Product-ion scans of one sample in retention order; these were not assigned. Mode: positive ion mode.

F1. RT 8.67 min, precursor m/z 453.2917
133.0845 : 96, 370.2984 : 100, 450.7896 : 93, 453.2916 : 1000

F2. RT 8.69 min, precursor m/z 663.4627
447.2716 : 59, 451.2597 : 111, 661.4172 : 52, 663.4631 : 1000

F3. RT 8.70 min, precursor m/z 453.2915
370.2991 : 88, 450.7805 : 73, 453.2887 : 1000

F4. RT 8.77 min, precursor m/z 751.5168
751.4134 : 14, 751.5161 : 1000

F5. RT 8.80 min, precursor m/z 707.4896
367.1826 : 8, 707.4901 : 1000

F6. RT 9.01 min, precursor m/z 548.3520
144.0750 : 36, 155.0677 : 25, 166.0876 : 52, 177.1119 : 50, 333.1866 : 32, 545.8386 : 25, 548.3513 : 1000

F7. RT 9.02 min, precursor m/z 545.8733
133.0861 : 852, 144.0729 : 753, 177.1131 : 1000, 221.1442 : 407, 333.1849 : 650

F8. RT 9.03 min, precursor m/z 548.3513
133.0856 : 64, 166.0883 : 72, 177.1100 : 94, 548.3508 : 1000

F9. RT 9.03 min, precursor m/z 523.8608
133.0853 : 560, 166.0903 : 274, 177.1108 : 1000, 333.1848 : 283, 377.2102 : 253, 399.2748 : 292, 419.2243 : 248, 463.2473 : 309

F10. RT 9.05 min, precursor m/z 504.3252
133.0858 : 40, 144.0740 : 30, 177.1146 : 46, 333.1893 : 32, 377.2137 : 32, 501.8163 : 47, 504.3244 : 1000

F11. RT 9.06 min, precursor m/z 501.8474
133.0852 : 1000, 144.0741 : 633, 333.1893 : 766, 334.1867 : 536, 377.2097 : 838, 421.2431 : 453

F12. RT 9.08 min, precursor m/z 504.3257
133.0844 : 68, 177.1126 : 34, 289.1653 : 37, 333.1831 : 54, 501.3332 : 30, 501.8210 : 47, 502.3493 : 33, 504.3252 : 1000

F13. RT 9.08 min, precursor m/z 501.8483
177.1150 : 816, 188.1010 : 520, 289.1612 : 660, 377.2201 : 1000

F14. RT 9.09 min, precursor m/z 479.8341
133.0842 : 279, 144.0787 : 491, 166.0908 : 337, 177.1119 : 1000, 178.1133 : 332, 221.1364 : 291, 289.1629 : 415, 290.1677 : 311, 333.1833 : 392, 377.2144 : 425, 419.2252 : 294, 437.2308 : 385

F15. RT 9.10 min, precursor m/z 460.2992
289.1609 : 85, 458.3017 : 75, 460.2979 : 1000

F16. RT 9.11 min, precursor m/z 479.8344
133.0856 : 917, 144.0782 : 1000, 166.0893 : 948, 177.1120 : 601, 289.1658 : 871, 377.2096 : 700, 437.2379 : 565, 457.2880 : 580

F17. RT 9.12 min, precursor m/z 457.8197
133.0848 : 421, 144.0777 : 1000, 177.1101 : 358, 333.1929 : 451, 377.2093 : 391, 437.2371 : 421

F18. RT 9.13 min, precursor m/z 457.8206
133.0866 : 425, 144.0751 : 474, 166.0878 : 482, 177.1128 : 575, 377.2192 : 465, 437.2333 : 1000

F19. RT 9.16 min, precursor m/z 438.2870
438.2845 : 1000, 438.7852 : 480

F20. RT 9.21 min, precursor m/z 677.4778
675.4064 : 16, 677.4817 : 1000

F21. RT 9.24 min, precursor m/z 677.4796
677.4808 : 1000

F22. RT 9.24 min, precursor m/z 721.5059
721.5052 : 1000

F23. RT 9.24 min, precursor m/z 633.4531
133.0863 : 11, 633.4547 : 1000

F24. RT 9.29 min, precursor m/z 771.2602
149.0222 : 46, 193.0483 : 466, 194.0553 : 76, 233.0400 : 33, 237.0762 : 71, 305.1742 : 46, 407.0763 : 51, 493.1812 : 44, 537.2110 : 83, 538.2154 : 26, 573.0892 : 61, 659.1275 : 33, 685.2236 : 182, 686.2229 : 140, 687.2254 : 27, 771.2599 : 1000

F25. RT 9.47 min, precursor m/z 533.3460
133.0856 : 72, 144.0751 : 69, 177.1114 : 79, 531.3829 : 60, 533.3452 : 1000

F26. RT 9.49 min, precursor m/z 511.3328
133.0854 : 59, 144.0773 : 71, 333.1871 : 50, 397.2753 : 77, 508.8255 : 56, 511.3356 : 1000

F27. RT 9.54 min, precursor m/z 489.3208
133.0860 : 105, 144.0790 : 55, 177.1111 : 73, 377.2187 : 81, 487.3610 : 72, 489.3198 : 1000

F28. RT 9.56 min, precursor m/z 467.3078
464.3013 : 104, 464.7999 : 102, 467.3078 : 1000

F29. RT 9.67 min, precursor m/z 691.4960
133.0865 : 52, 691.4954 : 1000

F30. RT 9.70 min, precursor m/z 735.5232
735.5176 : 1000

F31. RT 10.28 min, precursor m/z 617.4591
617.4575 : 1000

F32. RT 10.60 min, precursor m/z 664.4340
177.1091 : 47, 377.2089 : 48, 427.2923 : 68, 664.4351 : 1000

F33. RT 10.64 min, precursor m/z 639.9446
133.0838 : 954, 177.1097 : 770, 333.1819 : 691, 569.3169 : 1000

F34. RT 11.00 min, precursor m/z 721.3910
447.2335 : 72, 595.2650 : 84, 721.3909 : 1000

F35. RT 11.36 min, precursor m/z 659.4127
235.1298 : 102, 236.1281 : 51, 447.2699 : 245, 448.2733 : 44, 449.2795 : 26, 659.4103 : 1000

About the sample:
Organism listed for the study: Homo sapiens
MS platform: maXis
Sample: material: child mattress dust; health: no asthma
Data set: Mattress Dust
